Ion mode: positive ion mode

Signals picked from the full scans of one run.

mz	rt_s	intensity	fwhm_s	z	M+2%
100.962	381	1.6e1	9	-	-
153.967	381	1.3e1	11	-	-
917.186	383	2.7e1	5	-	-
417.094	383	2.2e1	7	-	-
995.118	383	2.2e1	5	-	-
137.066	383	2.1e1	13	-	-
992.121	383	2.1e1	8	-	-
653.134	384	3.1e1	4	-	-
1605.629	384	2.5e1	6	-	-
211.001	384	2.5e1	8	-	-
338.112	384	2.4e1	7	-	-
339.582	384	2.2e1	9	-	-
697.144	384	2.2e1	7	-	-
666.152	384	2.2e1	8	-	-
520.199	384	1.8e1	5	-	-
888.208	384	1.7e1	6	-	-
948.178	384	1.4e1	6	-	-
681.162	384	1.2e1	8	-	-
409.095	384	1.1e1	10	-	-
1217.414	385	3.4e1	5	-	-
790.291	385	3.2e1	14	-	-
854.345	385	2.9e1	9	-	-
406.092	385	2.8e1	10	-	-
343.130	385	2.6e1	9	-	-
1289.471	385	2.5e1	4	-	-
1308.482	385	2.4e1	5	-	-
155.074	385	2.3e1	9	-	-
663.073	385	2.2e1	5	-	-
990.127	385	1.8e1	7	-	-
881.708	385	1.7e1	7	-	-
146.069	385	1.7e1	9	-	-
662.094	385	1.7e1	8	-	-
796.197	385	1.6e1	12	-	-
410.097	385	9.1e0	8	-	-
161.077	386	2.4e1	8	-	-
891.367	386	1.9e1	9	-	-
533.177	386	1.1e1	9	-	-
135.978	388	2.1e1	9	-	-
182.972	389	2.1e1	19	-	-
185.928	389	1.4e1	23	-	-
